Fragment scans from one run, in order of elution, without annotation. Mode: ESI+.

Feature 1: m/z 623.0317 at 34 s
    (623.031;97)
    (558.016;33)
    (541.007;10)
    (540.006;100)
    (477.989;36)
    (475.992;21)
    (457.983;5)
    (455.987;15)
    (415.973;11)
    (413.976;12)
    (393.970;22)
    (351.960;8)
    (331.953;9)
    (289.944;7)

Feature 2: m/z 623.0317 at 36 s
    (623.032;100)
    (558.017;32)
    (541.011;11)
    (540.005;94)
    (478.990;5)
    (477.989;37)
    (475.994;20)
    (455.987;18)
    (415.972;14)
    (413.977;13)
    (393.970;20)
    (351.959;8)
    (331.953;10)
    (289.944;7)

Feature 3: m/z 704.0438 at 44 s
    (645.007;19)
    (644.013;100)
    (643.923;7)
    (622.027;5)
    (602.024;6)
    (565.196;5)
    (430.881;5)
    (427.816;4)
    (352.966;4)
    (240.014;6)

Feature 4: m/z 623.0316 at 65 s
    (623.032;95)
    (558.016;35)
    (541.008;12)
    (540.005;100)
    (477.988;38)
    (475.993;22)
    (457.982;7)
    (455.987;20)
    (415.972;15)
    (413.977;14)
    (393.969;21)
    (351.959;10)
    (331.953;12)
    (289.943;6)

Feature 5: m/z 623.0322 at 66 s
    (623.032;100)
    (558.015;33)
    (541.009;12)
    (540.005;96)
    (477.989;38)
    (475.994;20)
    (457.984;7)
    (455.987;21)
    (415.971;13)
    (413.976;14)
    (393.971;24)
    (351.959;9)
    (331.954;11)
    (289.944;7)

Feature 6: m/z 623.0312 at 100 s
    (623.033;99)
    (558.018;29)
    (541.009;11)
    (540.007;100)
    (477.989;38)
    (475.993;23)
    (457.982;6)
    (455.986;18)
    (415.973;12)
    (413.978;14)
    (393.970;22)
    (351.961;7)
    (331.955;9)
    (289.942;7)

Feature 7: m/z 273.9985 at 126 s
    (260.953;7)
    (256.976;7)
    (240.967;10)
    (230.993;8)
    (230.913;7)
    (225.983;7)
    (216.977;11)
    (214.944;6)
    (213.953;13)
    (212.951;100)
    (202.967;42)
    (194.943;18)
    (184.956;13)
    (174.096;7)

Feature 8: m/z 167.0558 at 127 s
    (167.053;43)
    (152.026;27)
    (151.025;100)
    (133.012;47)
    (122.997;19)
    (113.051;26)

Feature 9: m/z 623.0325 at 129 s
    (623.033;100)
    (558.018;30)
    (541.008;11)
    (540.006;93)
    (477.989;36)
    (475.995;19)
    (457.984;6)
    (455.989;16)
    (415.972;10)
    (413.977;13)
    (393.971;17)
    (351.959;7)
    (331.954;9)
    (289.943;5)

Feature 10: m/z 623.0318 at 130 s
    (623.032;100)
    (558.016;29)
    (541.010;11)
    (540.006;87)
    (477.990;34)
    (475.993;20)
    (457.983;6)
    (455.987;17)
    (415.972;13)
    (413.979;11)
    (393.971;17)
    (351.959;7)
    (331.956;9)
    (289.944;5)

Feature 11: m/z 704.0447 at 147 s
    (645.014;34)
    (644.010;100)
    (622.031;10)
    (622.007;7)
    (547.405;5)
    (369.911;6)

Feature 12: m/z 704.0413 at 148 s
    (646.024;11)
    (645.020;18)
    (644.010;100)
    (602.025;10)
    (541.163;5)
    (357.885;7)
    (201.085;5)

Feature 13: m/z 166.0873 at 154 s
    (157.027;7)
    (122.101;9)
    (121.086;14)
    (120.083;100)
    (119.073;5)
    (107.047;7)
    (103.057;76)

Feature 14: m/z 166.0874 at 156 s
    (149.066;4)
    (141.958;5)
    (122.087;4)
    (121.084;11)
    (120.084;100)
    (119.073;5)
    (110.100;5)
    (107.048;5)
    (104.058;6)
    (103.056;83)
    (102.973;4)

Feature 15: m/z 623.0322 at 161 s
    (623.032;100)
    (558.016;29)
    (541.010;12)
    (540.006;90)
    (477.990;34)
    (475.994;19)
    (457.983;6)
    (455.987;17)
    (415.973;13)
    (413.975;10)
    (393.971;18)
    (351.960;8)
    (331.954;9)
    (289.942;6)

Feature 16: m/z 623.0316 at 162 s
    (623.033;100)
    (558.016;33)
    (541.008;12)
    (540.006;94)
    (477.988;36)
    (475.994;22)
    (457.984;6)
    (455.988;20)
    (415.971;15)
    (413.975;14)
    (393.971;17)
    (351.961;8)
    (331.953;8)
    (289.944;5)

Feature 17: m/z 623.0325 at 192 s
    (623.032;100)
    (558.018;31)
    (541.008;12)
    (540.005;98)
    (477.989;37)
    (475.993;19)
    (457.983;6)
    (455.987;17)
    (415.972;15)
    (413.976;12)
    (393.971;21)
    (351.959;9)
    (331.952;11)
    (289.944;7)

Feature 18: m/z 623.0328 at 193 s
    (623.032;100)
    (558.017;29)
    (541.008;11)
    (540.007;85)
    (477.988;35)
    (475.994;20)
    (457.983;5)
    (455.986;16)
    (415.973;12)
    (413.977;11)
    (393.971;17)
    (351.959;7)
    (331.954;10)
    (289.944;5)

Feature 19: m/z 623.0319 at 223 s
    (623.032;100)
    (558.017;33)
    (541.011;11)
    (540.007;91)
    (477.988;36)
    (475.994;21)
    (457.982;6)
    (455.988;14)
    (415.972;13)
    (413.978;13)
    (393.970;21)
    (351.959;8)
    (331.955;11)
    (289.944;6)

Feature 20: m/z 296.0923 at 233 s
    (296.090;100)
    (268.065;11)
    (258.979;4)
    (242.956;5)
    (236.071;40)
    (235.154;5)
    (209.079;7)
    (203.995;4)
    (167.024;6)
    (158.963;4)
    (143.969;4)
    (142.999;5)
    (121.104;5)
    (107.053;4)

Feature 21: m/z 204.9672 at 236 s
    (202.969;9)
    (201.936;5)
    (177.115;12)
    (176.106;100)
    (166.944;5)
    (146.060;6)
    (136.953;9)
    (135.008;6)
    (132.082;8)
    (123.006;6)
    (112.076;7)
    (105.078;6)

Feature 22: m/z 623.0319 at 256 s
    (623.032;89)
    (558.017;33)
    (541.007;11)
    (540.005;100)
    (478.986;5)
    (477.989;38)
    (475.992;19)
    (457.983;6)
    (455.987;19)
    (415.972;13)
    (413.975;14)
    (393.970;20)
    (351.959;9)
    (331.953;13)

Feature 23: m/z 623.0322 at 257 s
    (623.033;97)
    (558.018;34)
    (541.006;10)
    (540.006;100)
    (477.989;39)
    (475.993;21)
    (455.986;19)
    (415.972;16)
    (413.976;15)
    (393.970;24)
    (351.958;9)
    (331.952;11)
    (290.928;6)
    (289.945;7)

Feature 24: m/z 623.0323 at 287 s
    (623.032;93)
    (558.017;34)
    (541.010;11)
    (540.006;100)
    (477.989;39)
    (475.994;26)
    (457.982;7)
    (455.988;20)
    (415.973;13)
    (413.975;15)
    (393.972;22)
    (351.960;8)
    (331.952;9)
    (289.945;7)

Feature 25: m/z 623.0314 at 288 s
    (623.032;100)
    (558.016;33)
    (541.006;13)
    (540.006;90)
    (477.989;38)
    (475.994;23)
    (457.984;5)
    (455.988;18)
    (415.972;15)
    (413.977;13)
    (393.970;22)
    (351.961;10)
    (331.953;12)
    (289.944;6)

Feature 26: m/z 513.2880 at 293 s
    (472.289;10)
    (455.271;24)
    (427.274;15)
    (358.211;22)
    (343.188;10)
    (342.180;24)
    (246.111;14)
    (245.115;100)
    (242.156;8)
    (217.136;25)
    (199.147;11)
    (197.132;8)
    (195.120;13)
    (187.107;9)

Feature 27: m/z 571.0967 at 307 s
    (303.071;4)
    (302.075;17)
    (301.072;100)
    (293.013;14)
    (226.025;5)

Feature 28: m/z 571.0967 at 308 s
    (303.071;4)
    (302.075;16)
    (301.073;100)
    (293.014;17)
    (279.091;3)
    (226.029;4)

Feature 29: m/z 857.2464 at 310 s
    (809.451;5)
    (635.035;5)
    (426.942;5)
    (323.051;9)
    (317.137;5)
    (303.076;11)
    (302.071;12)
    (301.074;100)
    (279.092;5)
    (157.133;5)
    (141.107;6)
    (129.099;6)
    (110.073;7)
    (98.099;4)

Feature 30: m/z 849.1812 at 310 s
    (808.992;7)
    (808.003;11)
    (328.124;6)
    (321.008;7)
    (302.078;10)
    (301.073;100)
    (228.140;7)
    (227.092;6)
    (226.112;6)
    (224.102;7)
    (155.088;6)
    (136.079;8)
    (132.108;6)
    (126.057;11)

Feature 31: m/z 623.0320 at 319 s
    (623.031;100)
    (558.016;34)
    (541.009;12)
    (540.006;93)
    (477.989;36)
    (475.994;20)
    (455.987;19)
    (415.973;16)
    (413.976;15)
    (393.970;18)
    (353.956;5)
    (351.959;6)
    (331.954;10)
    (289.943;6)

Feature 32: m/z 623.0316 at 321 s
    (623.032;91)
    (558.018;31)
    (541.008;14)
    (540.006;100)
    (477.989;36)
    (475.993;19)
    (457.986;7)
    (455.989;16)
    (415.973;14)
    (413.978;14)
    (393.970;20)
    (351.961;7)
    (331.954;11)
    (289.943;7)

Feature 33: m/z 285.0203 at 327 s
    (285.018;4)
    (220.096;3)
    (157.013;5)
    (156.012;96)
    (132.014;7)
    (130.019;11)
    (120.061;6)
    (110.063;11)
    (109.050;9)
    (108.046;100)

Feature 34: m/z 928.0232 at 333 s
    (924.040;4)
    (645.012;4)
    (644.010;11)
    (626.992;6)
    (325.010;4)
    (309.001;33)
    (308.955;3)
    (308.004;10)
    (307.002;100)

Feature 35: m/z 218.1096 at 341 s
    (218.108;60)
    (216.091;8)
    (215.087;16)
    (204.087;15)
    (203.084;100)
    (202.077;70)
    (158.112;4)
    (127.058;5)
    (126.976;4)
    (116.988;4)

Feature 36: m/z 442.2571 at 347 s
    (271.245;19)
    (270.242;100)
    (252.234;6)
    (228.227;5)
    (216.104;3)
    (211.227;5)
    (210.223;32)

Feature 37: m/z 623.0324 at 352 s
    (623.032;100)
    (558.016;30)
    (541.008;10)
    (540.006;92)
    (477.990;35)
    (475.992;20)
    (457.984;6)
    (455.987;16)
    (415.973;12)
    (413.976;10)
    (393.968;21)
    (351.960;8)
    (331.954;10)
    (289.944;6)

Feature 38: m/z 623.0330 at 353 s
    (623.032;98)
    (558.017;34)
    (541.008;10)
    (540.005;100)
    (477.990;34)
    (475.993;21)
    (457.983;5)
    (455.986;20)
    (415.971;11)
    (413.976;15)
    (393.970;20)
    (351.960;9)
    (331.956;9)
    (289.943;7)

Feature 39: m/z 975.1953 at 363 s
    (357.043;7)
    (356.044;15)
    (355.044;100)
    (333.062;12)
    (311.077;4)

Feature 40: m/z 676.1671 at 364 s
    (369.206;4)
    (368.100;5)
    (367.096;11)
    (366.095;85)
    (335.065;5)
    (334.063;12)
    (333.063;100)
    (311.084;6)

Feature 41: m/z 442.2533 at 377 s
    (358.075;7)
    (339.202;5)
    (338.030;6)
    (333.077;5)
    (271.246;30)
    (270.241;100)
    (269.114;5)
    (252.228;13)
    (228.227;8)
    (210.225;44)
    (208.094;7)
    (162.957;5)
    (141.072;5)
    (136.990;5)

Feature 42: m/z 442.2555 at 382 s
    (423.253;5)
    (413.977;5)
    (364.241;6)
    (296.022;6)
    (271.242;24)
    (270.244;100)
    (252.228;8)
    (211.225;14)
    (210.220;36)
    (186.027;5)
    (152.042;7)
    (144.125;6)
    (111.074;6)
    (107.974;5)

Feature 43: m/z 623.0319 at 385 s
    (623.031;85)
    (558.015;35)
    (541.006;11)
    (540.006;100)
    (477.988;41)
    (475.992;21)
    (457.982;6)
    (455.987;19)
    (415.973;13)
    (413.977;17)
    (393.970;26)
    (351.958;9)
    (331.954;12)
    (289.944;6)

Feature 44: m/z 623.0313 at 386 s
    (623.031;95)
    (558.016;30)
    (541.010;12)
    (540.005;100)
    (477.988;34)
    (475.993;24)
    (457.983;7)
    (455.986;17)
    (415.972;15)
    (413.976;14)
    (393.971;21)
    (351.960;11)
    (331.954;11)
    (289.943;8)

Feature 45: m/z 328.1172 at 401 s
    (328.118;4)
    (302.093;5)
    (301.091;21)
    (300.085;100)
    (298.074;6)
    (284.086;7)
    (283.079;8)
    (282.077;37)
    (258.078;7)
    (256.090;6)
    (254.083;6)
    (198.100;3)
    (186.085;3)

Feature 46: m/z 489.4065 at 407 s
    (489.405;29)
    (468.364;6)
    (446.342;17)
    (445.352;19)
    (444.349;100)
    (444.294;8)
    (427.334;10)
    (400.327;6)
    (275.091;6)
    (271.022;7)
    (221.016;6)
    (208.077;6)
    (189.091;6)
    (176.122;7)

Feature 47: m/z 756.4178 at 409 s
    (490.159;59)
    (472.149;22)
    (375.134;35)
    (357.127;21)
    (284.161;19)
    (264.100;34)
    (247.076;61)
    (244.093;23)
    (229.118;27)
    (219.080;29)
    (201.123;45)
    (200.103;26)
    (176.038;100)
    (129.104;26)

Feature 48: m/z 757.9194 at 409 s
    (603.243;23)
    (491.158;20)
    (490.160;70)
    (375.131;37)
    (357.119;25)
    (264.099;44)
    (247.076;63)
    (244.093;30)
    (229.118;38)
    (219.081;29)
    (201.123;39)
    (200.101;30)
    (176.038;100)
    (129.103;28)

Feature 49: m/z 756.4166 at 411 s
    (603.246;21)
    (490.160;81)
    (472.150;29)
    (375.134;32)
    (357.122;26)
    (315.129;21)
    (264.100;35)
    (247.075;60)
    (244.093;30)
    (229.119;37)
    (219.079;28)
    (201.123;45)
    (200.103;25)
    (176.038;100)

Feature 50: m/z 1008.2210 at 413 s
    (1008.220;19)
    (716.322;16)
    (605.244;9)
    (604.245;23)
    (603.248;43)
    (575.249;18)
    (491.164;14)
    (490.162;100)
    (473.132;13)
    (472.143;11)
    (375.131;24)
    (357.123;9)
    (264.100;19)
    (247.078;17)

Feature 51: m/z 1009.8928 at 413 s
    (1008.217;30)
    (1007.888;22)
    (716.331;17)
    (604.245;14)
    (603.244;61)
    (575.257;20)
    (491.159;26)
    (490.158;100)
    (472.152;12)
    (376.123;13)
    (375.134;33)
    (264.101;20)
    (247.074;26)
    (176.037;22)

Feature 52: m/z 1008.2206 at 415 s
    (1008.219;29)
    (716.334;25)
    (604.248;35)
    (603.242;94)
    (575.249;27)
    (491.160;36)
    (490.157;100)
    (473.142;20)
    (472.149;22)
    (375.131;32)
    (264.100;23)
    (247.077;20)
    (244.089;18)
    (176.038;18)

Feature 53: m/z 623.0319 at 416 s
    (623.033;87)
    (558.016;38)
    (541.010;14)
    (540.006;100)
    (477.989;39)
    (475.992;28)
    (457.984;8)
    (455.987;20)
    (415.972;15)
    (413.975;14)
    (393.971;22)
    (351.960;11)
    (331.953;14)
    (269.938;6)

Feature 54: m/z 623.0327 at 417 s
    (623.033;100)
    (558.017;34)
    (541.009;12)
    (540.006;96)
    (477.989;37)
    (475.993;20)
    (457.983;7)
    (455.988;21)
    (415.971;16)
    (413.977;16)
    (393.969;24)
    (351.960;9)
    (331.953;11)
    (289.942;9)

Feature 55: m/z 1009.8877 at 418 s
    (1008.217;24)
    (1007.881;12)
    (716.331;18)
    (604.239;21)
    (603.244;69)
    (575.245;28)
    (491.166;28)
    (490.159;100)
    (375.132;37)
    (264.102;16)
    (247.074;24)
    (244.094;12)
    (176.036;12)
    (147.115;12)

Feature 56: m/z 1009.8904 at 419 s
    (1008.220;37)
    (1007.906;23)
    (716.327;28)
    (604.241;27)
    (603.242;66)
    (575.243;19)
    (491.162;30)
    (490.160;100)
    (472.156;18)
    (375.130;25)
    (264.104;19)
    (247.073;27)
    (219.081;15)
    (176.038;25)

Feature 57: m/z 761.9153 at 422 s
    (603.239;22)
    (506.161;27)
    (490.157;38)
    (375.134;24)
    (315.137;34)
    (286.140;29)
    (247.077;64)
    (244.092;51)
    (229.117;36)
    (219.079;44)
    (201.126;55)
    (200.103;44)
    (199.182;29)
    (176.040;100)

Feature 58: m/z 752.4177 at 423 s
    (603.242;27)
    (490.159;82)
    (473.137;26)
    (375.131;43)
    (357.123;34)
    (284.163;26)
    (264.101;55)
    (247.074;86)
    (244.094;34)
    (229.119;39)
    (219.079;33)
    (201.123;46)
    (200.102;23)
    (176.038;100)

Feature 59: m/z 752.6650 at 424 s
    (603.242;27)
    (491.161;27)
    (490.159;100)
    (472.149;27)
    (375.133;36)
    (357.119;27)
    (264.100;55)
    (247.075;79)
    (244.091;30)
    (229.118;35)
    (219.081;40)
    (201.124;57)
    (176.037;94)
    (129.104;25)

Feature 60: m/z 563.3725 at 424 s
    (563.376;100)
    (438.047;6)
    (403.658;5)
    (367.874;6)
    (324.076;7)
    (293.976;6)
    (265.172;5)
    (214.988;6)
    (199.095;5)
    (157.135;5)
    (103.124;5)

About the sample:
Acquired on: maXis
Study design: Cutibacterium acnes and Staphylococcus aureus were grown alone and together in BHI liquid medium under anaerobic conditions for 3-5 days. Culture supernatants were extracted with XAD16 resin to compare the metabolites of monocultures and cocultures. Medium blanks, solvent blanks and a standard mix were also run.
Run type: standard
Method: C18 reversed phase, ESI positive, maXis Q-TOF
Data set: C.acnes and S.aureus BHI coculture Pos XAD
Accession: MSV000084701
